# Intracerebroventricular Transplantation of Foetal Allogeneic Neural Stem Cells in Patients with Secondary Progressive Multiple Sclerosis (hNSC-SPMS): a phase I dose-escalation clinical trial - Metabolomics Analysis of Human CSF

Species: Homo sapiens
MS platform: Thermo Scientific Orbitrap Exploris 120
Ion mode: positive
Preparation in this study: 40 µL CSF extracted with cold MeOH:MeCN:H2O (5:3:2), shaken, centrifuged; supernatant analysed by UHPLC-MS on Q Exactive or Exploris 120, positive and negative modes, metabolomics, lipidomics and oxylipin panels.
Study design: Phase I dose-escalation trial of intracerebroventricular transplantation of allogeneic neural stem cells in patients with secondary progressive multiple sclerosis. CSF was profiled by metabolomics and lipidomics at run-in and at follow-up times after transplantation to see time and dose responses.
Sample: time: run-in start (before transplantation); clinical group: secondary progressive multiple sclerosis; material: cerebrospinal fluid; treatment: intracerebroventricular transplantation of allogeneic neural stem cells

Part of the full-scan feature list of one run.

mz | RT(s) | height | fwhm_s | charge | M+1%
118.528 | 3 | 7.8e5 | 8 | - | -
90.507 | 3 | 7.5e5 | 1 | - | -
98.512 | 3 | 2.5e7 | 7 | - | -
89.507 | 3 | 1.6e7 | 7 | - | -
110.020 | 3 | 4.9e6 | 7 | - | -
141.959 | 3 | 4.5e6 | 6 | 1 | 3
113.964 | 3 | 3.7e6 | 6 | 1 | 2
99.014 | 3 | 1.6e6 | 8 | - | -
97.515 | 3 | 1.5e6 | 7 | - | -
88.509 | 3 | 8.8e5 | 6 | - | -
131.974 | 3 | 8.6e5 | 7 | 1 | 4
182.985 | 4 | 3.9e6 | 7 | 1 | 6
87.004 | 4 | 1.7e6 | 6 | - | -
159.969 | 4 | 1.7e6 | 7 | 1 | 4
90.009 | 4 | 1.1e6 | 6 | - | -
154.990 | 4 | 1.5e6 | 7 | 1 | 6
77.999 | 4 | 1.2e6 | 6 | - | -
74.096 | 5 | 9.7e5 | 8 | - | -
90.507 | 5 | 7.4e5 | 24 | - | -
73.532 | 35 | 6.8e7 | 2 | 1 | 0
83.038 | 35 | 2.2e7 | 1 | - | -
90.526 | 35 | 1.6e7 | 2 | - | -
81.521 | 35 | 1.2e7 | 2 | 1 | 1
74.531 | 35 | 9.4e6 | 2 | - | -
74.032 | 35 | 7.9e6 | 2 | - | -
70.013 | 35 | 5.8e6 | 2 | - | -
102.034 | 35 | 2.6e6 | 2 | 1 | 7
130.017 | 35 | 1.5e6 | 1 | - | -
84.038 | 35 | 1.4e6 | 2 | - | -
89.545 | 35 | 1.0e6 | 2 | - | -
143.997 | 35 | 9.2e5 | 1 | - | -
91.028 | 35 | 8.4e5 | 2 | - | -
242.000 | 36 | 8.1e6 | 2 | 1 | 22
102.553 | 36 | 4.9e6 | 2 | - | -
265.016 | 36 | 4.4e6 | 2 | 1 | 22
79.018 | 36 | 4.3e6 | 2 | - | -
94.546 | 36 | 4.1e6 | 2 | - | -
125.986 | 36 | 3.9e6 | 2 | - | -
94.547 | 36 | 3.0e6 | 2 | - | -
96.553 | 36 | 2.5e6 | 2 | - | -
167.013 | 36 | 1.5e6 | 2 | 1 | 6
71.530 | 36 | 1.3e6 | 2 | - | -
239.967 | 36 | 1.2e6 | 2 | 1 | 13
99.531 | 36 | 8.9e5 | 2 | - | -
110.009 | 36 | 8.3e6 | 2 | 1 | 3
123.040 | 36 | 4.8e6 | 2 | 1 | 5
152.036 | 36 | 3.6e6 | 2 | 1 | 10
223.989 | 36 | 2.7e6 | 2 | 1 | 21
169.046 | 36 | 1.1e6 | 2 | - | -
146.030 | 36 | 1.0e6 | 2 | 1 | 14
141.051 | 36 | 8.2e5 | 2 | 1 | 14
82.537 | 36 | 1.5e8 | 2 | 1 | 0
94.045 | 36 | 3.3e7 | 2 | 1 | 0
151.035 | 36 | 2.8e7 | 2 | 1 | 5
83.536 | 36 | 2.4e7 | 2 | - | -
71.029 | 36 | 2.0e7 | 2 | - | -
83.038 | 36 | 1.9e7 | 2 | - | -
128.019 | 36 | 1.3e7 | 2 | 1 | 12
74.033 | 36 | 2.5e6 | 2 | - | -
100.025 | 36 | 2.1e6 | 2 | 1 | 11
72.028 | 36 | 1.7e6 | 2 | - | -
71.529 | 36 | 1.6e6 | 1 | - | -
91.543 | 36 | 1.4e6 | 2 | - | -
82.014 | 36 | 1.3e6 | 2 | - | -
91.045 | 36 | 9.2e5 | 2 | - | -
95.044 | 36 | 4.8e6 | 2 | - | -
92.040 | 36 | 2.4e6 | 2 | - | -
111.010 | 36 | 1.0e6 | 2 | 1 | 7
147.113 | 37 | 1.3e6 | 2 | - | -
268.961 | 37 | 9.6e5 | 1 | 1 | 21
318.937 | 37 | 1.4e6 | 1 | 1 | 25
386.925 | 37 | 1.0e6 | 1 | 1 | 25
454.912 | 37 | 9.0e5 | 1 | 1 | 24
140.068 | 37 | 7.7e5 | 2 | - | -
204.957 | 38 | 3.7e6 | 2 | 1 | 2
522.900 | 38 | 7.7e5 | 1 | 1 | 29
590.887 | 38 | 7.2e5 | 1 | 1 | 26
272.944 | 38 | 8.3e6 | 2 | 1 | 11
408.919 | 38 | 5.0e6 | 2 | 1 | 16
340.932 | 38 | 4.9e6 | 2 | 1 | 12
884.832 | 38 | 1.4e6 | 2 | 1 | 26
476.907 | 38 | 3.7e6 | 2 | 1 | 18
612.882 | 38 | 3.2e6 | 2 | 1 | 20
544.894 | 38 | 3.1e6 | 2 | 1 | 21
680.869 | 38 | 2.6e6 | 2 | 1 | 25
748.857 | 38 | 2.3e6 | 2 | 1 | 26
816.844 | 38 | 1.8e6 | 2 | 1 | 40
725.860 | 38 | 1.7e6 | 2 | 1 | 44
657.873 | 38 | 1.5e6 | 2 | 1 | 51
952.819 | 38 | 7.3e5 | 2 | 1 | 39
906.826 | 39 | 6.8e6 | 1 | 1 | 12
668.870 | 39 | 6.0e6 | 1 | 1 | 10
425.215 | 39 | 4.5e6 | 4 | 1 | 23
600.883 | 39 | 3.2e6 | 1 | - | -
872.832 | 39 | 2.6e6 | 1 | 1 | 12
940.820 | 39 | 2.0e6 | 1 | 1 | 14
691.866 | 39 | 1.8e6 | 2 | 1 | 32
759.854 | 39 | 1.7e6 | 2 | 1 | 30
793.848 | 39 | 1.6e6 | 2 | 1 | 43
559.132 | 39 | 1.5e6 | 4 | 1 | 42
